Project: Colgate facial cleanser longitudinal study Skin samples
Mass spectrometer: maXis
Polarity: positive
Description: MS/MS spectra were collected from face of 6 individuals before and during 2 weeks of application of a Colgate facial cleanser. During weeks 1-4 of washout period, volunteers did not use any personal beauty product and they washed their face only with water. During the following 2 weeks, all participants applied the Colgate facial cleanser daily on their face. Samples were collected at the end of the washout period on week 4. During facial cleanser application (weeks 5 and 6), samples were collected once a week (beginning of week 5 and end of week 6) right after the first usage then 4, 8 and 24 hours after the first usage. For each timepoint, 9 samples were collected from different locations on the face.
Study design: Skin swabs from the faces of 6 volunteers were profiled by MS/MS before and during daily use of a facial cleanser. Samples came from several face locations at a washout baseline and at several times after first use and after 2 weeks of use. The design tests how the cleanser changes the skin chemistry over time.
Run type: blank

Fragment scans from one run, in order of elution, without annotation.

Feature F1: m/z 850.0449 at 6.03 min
m/z RelativeIntensity
184.075 9
227.928 12
245.937 10
248.914 9
254.918 8
319.943 10
349.001 8
358.944 5
359.949 10
360.942 10
376.718 6
379.166 9
388.978 3
395.029 5
429.087 6
442.781 6
471.945 9
523.962 10
543.947 11
557.940 6
563.949 6
586.963 10
606.038 7
675.976 19
808.003 100
809.005 37
816.659 3
850.055 61

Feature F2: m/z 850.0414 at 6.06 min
m/z RelativeIntensity
207.107 7
245.947 9
248.908 7
250.904 9
276.972 7
288.935 6
299.926 14
320.906 7
324.922 6
329.203 7
339.944 6
357.950 6
371.964 5
411.926 4
421.082 5
422.988 4
450.946 7
463.701 5
471.958 7
534.996 8
563.979 5
675.977 5
807.994 100
809.010 8
809.040 7
809.976 5
810.027 7
850.045 46

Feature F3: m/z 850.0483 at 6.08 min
m/z RelativeIntensity
153.006 14
228.907 14
229.918 10
274.981 13
289.974 12
291.939 7
299.928 8
324.946 9
329.974 11
336.014 11
349.213 7
350.956 6
372.986 7
444.051 11
451.966 6
492.953 7
524.951 8
551.993 10
562.026 7
627.995 9
635.990 11
675.966 34
678.958 8
693.990 7
797.140 9
808.000 100
809.007 16
850.050 41

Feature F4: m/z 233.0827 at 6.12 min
m/z RelativeIntensity
167.109 15
173.133 21
191.887 18
215.025 16
218.098 5
233.081 100

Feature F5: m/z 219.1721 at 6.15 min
m/z RelativeIntensity
184.983 16
217.148 12
219.171 100

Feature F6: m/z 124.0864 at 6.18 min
m/z RelativeIntensity
116.970 6
124.086 100

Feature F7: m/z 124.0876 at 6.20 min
m/z RelativeIntensity
124.039 30
124.084 100

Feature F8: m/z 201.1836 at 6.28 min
m/z RelativeIntensity
96.961 26
103.077 16
115.979 19
117.091 29
117.932 11
145.128 13
163.145 17
168.019 14
185.076 4
201.188 100

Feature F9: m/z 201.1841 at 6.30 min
m/z RelativeIntensity
89.058 10
103.076 15
127.088 5
157.929 5
163.148 7
173.087 8
184.062 9
185.124 13
201.187 100

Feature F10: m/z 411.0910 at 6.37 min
m/z RelativeIntensity
135.113 15
148.081 21
217.192 18
237.115 20
270.188 27
274.014 23
295.153 15
317.199 11
348.131 9
350.983 11
351.203 16
369.344 12
411.087 100

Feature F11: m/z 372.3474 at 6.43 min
m/z RelativeIntensity
224.088 25
237.026 33
269.267 19
283.266 100
284.266 21
293.173 9
329.096 10
372.352 56

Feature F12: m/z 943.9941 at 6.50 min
m/z RelativeIntensity
583.268 11
744.903 3
898.241 7
943.995 100

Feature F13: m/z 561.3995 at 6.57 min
m/z RelativeIntensity
109.062 7
138.060 6
164.932 9
219.206 6
248.095 7
308.256 9
319.154 4
346.240 7
365.127 9
379.303 7
381.190 6
498.763 5
540.359 4
559.292 5
561.396 100

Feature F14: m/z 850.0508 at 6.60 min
m/z RelativeIntensity
216.964 7
259.947 14
299.931 16
319.936 28
321.915 10
350.977 14
352.210 11
429.951 16
431.936 15
442.001 11
451.953 17
452.961 14
465.012 12
471.968 10
473.197 7
523.963 7
524.964 10
583.970 12
638.152 9
641.970 7
675.968 44
693.973 9
695.964 10
703.149 15
808.002 100
809.007 31
810.043 9
850.049 82

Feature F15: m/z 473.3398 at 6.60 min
m/z RelativeIntensity
184.981 13
291.224 17
311.197 16
328.140 21
353.034 13
374.057 11
432.985 13
453.061 5
473.346 100

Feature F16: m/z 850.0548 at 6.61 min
m/z RelativeIntensity
245.944 10
246.973 12
247.929 12
248.916 10
267.993 13
326.161 8
341.238 13
354.801 11
365.126 6
371.046 11
389.989 9
393.185 14
428.014 6
431.940 7
523.945 6
538.072 5
543.944 9
547.177 9
571.374 7
593.268 11
655.954 5
675.974 20
695.986 8
787.289 8
807.993 100
809.010 26
809.994 11

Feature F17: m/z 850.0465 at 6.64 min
m/z RelativeIntensity
228.903 24
254.027 26
271.929 16
279.229 22
319.946 24
357.947 32
359.945 23
391.938 29
419.897 19
441.976 12
444.992 16
511.056 25
543.955 27
575.401 15
578.919 21
584.952 13
585.969 22
675.983 40
679.000 20
695.989 10
766.498 15
806.004 11
808.003 100
808.377 20
809.041 16
846.972 13
848.092 30
850.051 56

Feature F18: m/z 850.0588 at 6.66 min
m/z RelativeIntensity
222.960 21
234.953 17
245.936 17
247.929 11
269.931 11
298.933 24
299.201 17
315.182 11
385.889 12
391.945 14
408.990 13
431.937 17
436.949 10
438.188 19
583.988 16
584.962 17
631.704 11
635.951 21
656.681 8
675.958 16
676.019 14
696.992 12
763.987 10
767.965 13
807.109 10
808.002 100
808.998 28
810.059 12

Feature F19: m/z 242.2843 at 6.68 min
m/z RelativeIntensity
158.096 9
242.282 100

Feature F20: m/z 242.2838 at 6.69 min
m/z RelativeIntensity
95.087 8
171.138 11
181.158 9
183.173 10
205.195 8
206.197 10
242.281 100

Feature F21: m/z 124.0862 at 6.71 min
m/z RelativeIntensity
123.109 10
124.034 12
124.085 100

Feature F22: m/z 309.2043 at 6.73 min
m/z RelativeIntensity
135.079 12
144.102 15
268.771 15
307.152 26
309.202 100

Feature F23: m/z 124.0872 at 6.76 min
m/z RelativeIntensity
123.084 7
123.113 7
123.963 7
124.040 19
124.086 100

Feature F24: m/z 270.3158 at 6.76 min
m/z RelativeIntensity
176.068 100
211.093 62

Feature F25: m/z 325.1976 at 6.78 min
m/z RelativeIntensity
109.104 18
161.133 14
166.067 23
207.112 24
211.096 19
266.214 9
281.163 18
303.287 24
323.136 33
323.211 14
325.193 100

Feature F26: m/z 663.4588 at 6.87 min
m/z RelativeIntensity
264.271 8
311.192 8
355.279 10
401.172 6
432.135 5
541.170 8
661.154 5
663.464 100

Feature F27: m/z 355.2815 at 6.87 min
m/z RelativeIntensity
85.045 4
267.116 10
313.299 24
319.104 7
331.296 28
331.333 13
332.308 29
333.308 14
353.188 18
355.277 100

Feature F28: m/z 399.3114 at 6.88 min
m/z RelativeIntensity
99.077 16
176.996 12
255.188 18
265.116 9
299.154 14
313.289 7
321.283 8
324.146 20
337.124 12
358.158 10
397.303 16
399.305 100

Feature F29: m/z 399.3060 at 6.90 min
m/z RelativeIntensity
102.064 12
152.975 10
153.049 15
183.062 11
195.092 9
199.065 14
243.212 6
299.187 11
309.175 5
327.792 6
337.106 11
338.109 7
363.311 7
383.378 7
397.131 7
397.225 12
399.302 100

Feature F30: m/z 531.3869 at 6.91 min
m/z RelativeIntensity
190.059 89
222.099 76
277.101 67
310.053 46
324.986 76
352.954 68
397.185 100
466.196 42
488.289 67
526.504 34
529.296 66

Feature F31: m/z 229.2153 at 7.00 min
m/z RelativeIntensity
97.066 6
103.073 7
109.106 9
121.094 7
131.101 5
137.134 6
192.181 6
209.186 4
212.204 5
229.213 100

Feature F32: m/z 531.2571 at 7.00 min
m/z RelativeIntensity
201.892 1
215.153 3
243.154 2
249.182 3
263.043 3
267.121 3
311.146 3
319.108 4
348.046 3
375.174 15
376.181 2
427.301 3
433.238 2
473.281 2
487.294 8
488.293 7
489.318 3
490.027 3
495.472 3
514.341 1
515.229 5
515.885 3
517.245 3
529.438 2
529.507 4
531.261 100

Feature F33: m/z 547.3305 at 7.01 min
m/z RelativeIntensity
225.037 4
245.018 2
263.048 38
264.046 5
290.850 3
305.138 4
319.113 20
320.110 7
337.112 3
375.171 83
376.176 24
377.171 4
393.195 3
431.231 35
432.238 6
433.235 3
434.238 3
436.025 3
453.215 3
459.159 2
487.294 100
488.302 38
489.320 3
490.314 3
503.205 4
509.281 46
510.268 2
545.360 3

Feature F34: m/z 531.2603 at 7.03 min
m/z RelativeIntensity
211.129 13
228.949 6
239.121 8
241.140 6
263.046 13
264.046 7
265.148 10
297.241 9
319.111 14
337.111 10
375.165 25
376.179 12
377.170 4
378.828 4
384.207 7
431.239 13
432.225 3
487.296 16
505.293 6
517.263 11
529.216 6
529.267 7
531.258 100

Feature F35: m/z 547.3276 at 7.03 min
m/z RelativeIntensity
134.973 4
216.965 7
255.117 4
259.159 4
263.041 28
264.033 5
264.054 6
273.156 4
288.028 3
319.104 31
321.107 5
375.172 56
376.175 16
389.040 3
393.172 6
416.196 6
421.120 4
431.235 22
432.222 7
432.261 6
453.207 4
487.293 100
488.307 38
489.315 11
509.278 25
512.123 3
527.274 3
531.374 4

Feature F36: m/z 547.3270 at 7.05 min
m/z RelativeIntensity
247.016 8
263.049 24
267.112 7
319.103 21
337.107 6
375.170 52
376.173 38
377.173 11
416.197 10
431.235 45
432.236 6
487.216 3
487.296 100
488.215 4
488.291 24
498.476 7
509.268 23
531.274 4
545.196 8

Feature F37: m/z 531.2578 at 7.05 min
m/z RelativeIntensity
263.044 10
264.053 9
278.107 13
279.045 11
279.312 3
295.225 7
311.144 7
319.109 10
339.088 5
355.156 11
375.175 16
376.170 8
431.251 13
432.236 7
437.051 9
487.302 16
489.285 8
490.305 7
531.258 100

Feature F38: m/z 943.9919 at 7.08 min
m/z RelativeIntensity
250.142 18
309.119 13
520.268 6
531.264 10
551.053 13
621.047 13
627.522 18
629.900 11
824.187 7
847.422 8
861.548 11
933.398 4
940.438 8
943.989 100

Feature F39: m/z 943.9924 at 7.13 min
m/z RelativeIntensity
198.085 12
323.196 15
409.068 9
412.210 16
423.151 10
595.013 9
612.875 8
732.636 11
939.417 13
941.136 3
941.867 11
943.995 100

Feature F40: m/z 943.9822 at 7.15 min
m/z RelativeIntensity
213.016 9
303.962 4
354.269 16
416.181 5
437.205 15
458.200 8
459.206 11
549.482 9
603.306 11
632.959 5
649.287 10
732.865 11
735.999 15
773.857 12
909.033 13
916.648 14
943.983 100

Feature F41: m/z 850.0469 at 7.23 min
m/z RelativeIntensity
191.027 12
236.956 12
299.258 10
299.929 11
314.785 8
348.966 7
357.017 10
422.000 10
449.961 16
469.261 9
479.876 8
519.083 13
543.958 10
543.988 11
582.974 7
663.361 9
675.974 11
676.023 9
676.952 8
678.962 12
759.542 11
806.546 12
808.007 100
808.996 16
810.031 10
810.134 9
847.596 12
850.041 34

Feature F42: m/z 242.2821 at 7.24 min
m/z RelativeIntensity
183.055 6
242.283 100

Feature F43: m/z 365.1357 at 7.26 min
m/z RelativeIntensity
119.091 10
207.099 8
261.152 8
319.153 8
319.227 5
330.205 5
363.173 2
363.214 7
363.259 3
363.312 7
365.138 100

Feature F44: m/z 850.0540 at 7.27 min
m/z RelativeIntensity
103.077 10
235.066 8
248.908 7
264.906 8
265.110 7
299.183 10
319.934 9
328.986 17
356.349 7
430.942 8
451.945 8
497.792 7
519.238 7
519.272 6
543.979 7
564.963 9
583.988 7
636.009 15
655.981 11
675.979 7
676.981 9
695.971 7
721.783 9
760.510 7
790.970 5
808.002 100
809.022 8
810.007 9

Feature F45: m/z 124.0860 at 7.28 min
m/z RelativeIntensity
123.092 15
124.039 15
124.086 100
124.120 7

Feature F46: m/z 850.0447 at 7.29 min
m/z RelativeIntensity
167.937 26
209.079 17
216.959 22
221.030 11
236.964 21
245.941 9
255.959 13
278.915 12
287.993 10
289.934 10
351.209 18
359.938 15
386.924 13
429.951 15
440.005 11
481.981 10
502.275 12
519.248 13
520.267 16
562.979 12
564.951 14
615.982 12
675.960 34
805.503 13
808.015 100
808.996 25
829.552 14
850.052 46

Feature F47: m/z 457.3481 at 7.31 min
m/z RelativeIntensity
165.082 8
211.080 9
257.248 4
325.165 4
337.111 13
353.230 7
397.176 10
455.334 8
457.347 100

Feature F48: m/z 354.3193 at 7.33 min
m/z RelativeIntensity
95.089 14
99.060 7
128.103 22
129.069 16
131.066 11
139.149 12
159.115 15
230.131 16
282.949 6
286.047 12
296.271 12
308.287 8
310.305 4
313.290 23
331.300 100
331.868 6
332.305 39
333.314 17
349.315 15
354.315 87

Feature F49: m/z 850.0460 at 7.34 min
m/z RelativeIntensity
209.075 16
214.912 27
257.943 13
271.958 16
283.281 27
293.213 17
319.922 14
319.949 30
322.861 15
337.107 13
340.922 21
390.972 11
411.082 16
411.942 15
443.004 15
451.938 29
454.931 18
500.997 19
524.964 12
586.933 17
675.981 16
676.974 31
695.988 19
791.361 13
808.000 100
808.181 16
809.014 27
850.043 67

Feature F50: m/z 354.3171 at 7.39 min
m/z RelativeIntensity
97.105 18
109.034 15
117.073 14
131.084 11
153.163 11
219.113 9
226.957 9
230.134 21
238.049 13
240.262 14
242.290 17
251.121 8
295.274 6
297.128 7
297.210 12
313.296 22
314.292 12
315.284 13
331.306 50
332.311 16
333.296 7
352.180 10
352.221 20
352.327 11
354.317 100

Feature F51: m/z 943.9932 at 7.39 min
m/z RelativeIntensity
197.063 3
325.075 8
349.189 10
353.084 10
387.203 7
560.176 5
572.166 11
588.897 5
589.995 7
594.957 7
619.288 11
640.631 7
689.096 7
943.982 100
